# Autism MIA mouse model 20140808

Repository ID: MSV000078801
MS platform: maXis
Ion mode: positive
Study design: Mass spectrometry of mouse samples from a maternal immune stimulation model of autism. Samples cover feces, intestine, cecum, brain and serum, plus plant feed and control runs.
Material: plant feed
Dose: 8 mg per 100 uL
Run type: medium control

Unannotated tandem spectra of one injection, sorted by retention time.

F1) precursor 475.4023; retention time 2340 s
391.302	100
473.343	87
121.015	64
120.082	51
391.333	42
171.014	42
473.403	39
167.088	38
165.091	37
211.978	37
155.035	34
326.153	33
433.132	33
458.333	33
165.976	33
475.403	32
437.314	31
149.027	30

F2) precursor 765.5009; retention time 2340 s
184.072	100
765.494	63
762.582	46
176.120	38
685.074	34
111.117	31
732.297	31
762.528	31
377.278	30
413.257	30
762.775	30
577.495	29
290.138	29
601.294	29
146.982	28
541.384	28
680.391	28
748.543	27

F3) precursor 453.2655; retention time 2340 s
453.268	100
285.107	44
451.309	29
363.218	23
271.138	22
327.180	21
450.362	21
450.323	19
299.130	18
215.027	17
159.115	16
446.000	16
249.080	16
413.264	15
437.244	15
253.124	15
264.249	15
352.103	15

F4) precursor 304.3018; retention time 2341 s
304.299	100
162.110	31
267.216	25
208.851	25
233.228	24
206.161	23
212.239	23
246.991	23
253.051	20
289.255	20
133.099	20
135.112	19
213.234	18
196.169	17
183.063	16
272.207	16
146.180	15
143.175	9

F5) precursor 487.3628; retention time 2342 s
485.400	100
133.049	75
485.108	75
393.220	70
179.031	67
467.245	65
202.156	64
306.181	62
365.157	61
341.190	59
289.220	58
442.822	56
207.110	55
485.351	54
375.213	52
484.224	52
337.164	51
377.270	51

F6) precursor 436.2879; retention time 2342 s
218.152	100
282.190	69
419.261	49
95.053	44
179.132	44
181.983	43
156.136	41
119.084	39
418.370	39
363.206	38
433.297	38
356.254	38
434.269	37
117.076	36
149.095	35
190.116	35
433.374	35
434.333	34

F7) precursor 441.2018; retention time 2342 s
377.268	100
373.213	34
439.308	22
247.091	21
139.910	20
186.104	19
191.110	18
428.241	18
237.163	18
135.120	17
378.268	17
394.306	17
217.147	17
407.294	17
423.320	17
377.313	16
425.282	16
425.246	16

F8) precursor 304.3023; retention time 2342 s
212.239	100
302.221	65
261.239	61
109.101	56
255.106	56
275.040	54
301.173	54
261.227	51
135.124	49
252.043	49
285.266	49
263.910	47
123.117	44
151.152	44
145.105	40
156.136	40
165.864	38
209.104	35

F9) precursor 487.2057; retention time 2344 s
487.201	100
301.218	30
124.073	28
206.081	28
306.711	28
420.211	28
132.987	26
351.226	26
156.144	25
485.300	25
250.143	24
130.067	23
485.121	22
377.173	21
204.098	21
484.342	21
485.358	21
209.150	20

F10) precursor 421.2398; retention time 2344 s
421.236	100
393.232	48
208.116	44
95.047	38
388.211	38
418.366	38
147.122	35
150.094	34
402.360	34
355.237	32
375.191	31
376.228	29
419.273	28
104.933	25
419.312	24
217.135	23
242.777	23
418.326	23

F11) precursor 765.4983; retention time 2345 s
765.499	100
186.142	28
195.000	23
151.115	22
301.201	22
184.067	22
349.889	22
391.211	22
762.500	22
763.510	21
139.039	21
393.946	21
597.323	20
327.855	20
249.159	20
282.188	20
371.168	20
733.541	20

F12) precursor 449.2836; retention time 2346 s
449.278	100
378.269	54
431.262	49
387.209	40
433.242	37
416.260	36
173.187	33
446.185	33
447.270	33
202.124	31
432.272	31
229.134	29
213.005	27
204.152	26
266.151	25
300.039	25
374.206	25
358.171	25

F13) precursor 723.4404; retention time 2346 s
373.212	100
374.215	28
371.165	16
721.474	13
723.446	10
685.431	8
721.564	8
227.172	6
372.167	5
291.229	5
686.439	5
397.270	5
643.913	4
290.724	4
539.350	4
209.769	4
281.910	4
290.226	4

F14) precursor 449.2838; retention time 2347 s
449.279	100
431.265	54
432.273	30
202.132	25
433.256	24
447.296	22
378.269	21
387.212	20
446.773	19
162.102	19
189.081	17
372.176	17
438.134	16
301.206	16
247.148	15
215.103	14
370.195	14
174.095	14

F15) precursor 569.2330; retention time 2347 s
569.226	100
283.264	38
311.291	32
312.299	28
567.341	25
510.305	21
567.375	21
389.356	19
245.219	19
163.150	19
429.295	19
296.206	17
314.961	17
447.215	17
211.093	16
239.094	16
423.217	16
566.364	16

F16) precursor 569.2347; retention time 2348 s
569.232	100
311.292	68
566.360	44
567.325	39
283.263	31
313.227	23
111.077	20
497.327	20
138.097	19
177.085	18
299.116	17
235.146	17
565.603	17
268.094	16
255.084	16
312.303	15
380.999	15
531.329	15

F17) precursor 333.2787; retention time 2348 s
333.279	100
331.222	24
112.138	15
193.203	14
272.253	14
147.105	13
318.182	13
89.882	11
275.036	10
123.117	10
280.120	10
106.070	9
203.139	9
240.270	9
106.918	9
165.114	9
191.121	9
91.054	9

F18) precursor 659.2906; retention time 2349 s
553.253	100
657.404	70
586.703	69
657.521	64
655.436	62
640.420	59
130.157	58
643.994	58
130.104	57
198.080	57
409.263	55
330.221	50
294.146	49
407.258	48
408.306	47
273.028	46
348.284	46
628.472	46

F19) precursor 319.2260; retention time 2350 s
317.213	100
193.020	88
191.086	86
189.054	84
317.257	82
164.989	80
233.162	75
105.069	71
290.293	71
135.914	66
211.027	64
127.946	63
317.168	61
248.130	59
303.255	54
285.142	45
216.145	43
212.025	39

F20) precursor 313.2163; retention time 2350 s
313.213	100
311.257	49
296.298	19
273.824	16
294.200	13
212.106	13
291.331	12
163.112	12
78.064	11
167.139	10
311.108	10
311.147	7

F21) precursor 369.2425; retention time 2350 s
369.239	100
367.283	42
265.901	28
203.028	25
214.176	24
366.142	24
367.155	24
282.284	23
183.088	22
135.082	21
159.078	20
263.242	20
352.189	20
355.061	19
205.125	19
201.106	19
172.118	18
310.228	18

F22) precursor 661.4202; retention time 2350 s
661.414	100
659.281	57
659.410	19
589.356	17
516.212	14
259.198	14
184.077	13
543.348	13
291.134	13
492.260	13
507.313	12
206.112	12
222.108	12
554.279	12
244.164	11
311.203	11
383.282	11
531.448	11

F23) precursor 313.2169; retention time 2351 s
313.214	100
311.254	57
210.839	15
228.135	15
161.111	14
144.103	14
135.048	13
117.071	12
284.195	12
186.090	11
202.986	11
258.858	10
300.159	10
118.884	10
185.136	9
296.182	9
210.132	9
308.022	7

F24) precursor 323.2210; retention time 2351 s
323.218	100
321.240	49
293.188	25
139.038	24
80.992	22
264.146	21
300.052	18
233.177	17
137.061	16
313.188	15
225.036	15
277.218	9
223.089	6

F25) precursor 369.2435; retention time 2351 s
369.239	100
367.248	37
210.250	35
367.280	28
184.096	28
273.107	27
344.966	27
265.262	25
263.241	24
107.874	23
327.253	21
244.179	21
330.134	19
104.072	18
179.116	18
366.279	16
269.141	15
367.150	15

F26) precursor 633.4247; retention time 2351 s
633.424	100
631.448	47
630.442	45
631.350	32
613.466	31
117.089	25
515.394	22
225.078	22
631.513	21
191.028	21
300.197	21
630.763	19
214.156	19
218.156	19
631.605	19
501.380	19
287.771	18
418.045	18

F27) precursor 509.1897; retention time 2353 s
373.212	100
202.124	78
218.159	71
507.326	60
496.345	47
377.264	45
171.063	44
130.158	39
213.211	38
123.084	37
494.329	35
426.263	35
217.144	34
239.125	34
257.194	32
394.242	31
185.093	31
203.114	31

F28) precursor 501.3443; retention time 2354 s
501.340	100
498.365	31
499.317	30
486.344	18
332.165	17
341.297	16
136.060	15
226.950	14
176.049	14
497.820	14
498.441	14
245.141	14
358.254	14
409.114	14
163.043	13
177.128	13
251.093	13
240.134	12

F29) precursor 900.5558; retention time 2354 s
553.255	100
554.261	33
900.547	32
841.474	26
555.255	25
717.494	25
718.520	19
718.490	19
374.304	17
415.155	16
696.501	15
368.442	15
137.108	14
265.130	14
897.575	13
523.354	13
531.036	13
719.474	13

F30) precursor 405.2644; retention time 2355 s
339.262	100
403.285	93
264.265	64
191.110	61
190.116	56
389.231	56
402.272	54
185.074	52
277.142	52
95.045	51
184.071	48
189.048	48
403.322	48
151.037	47
334.220	47
149.063	46
162.090	46
362.911	42
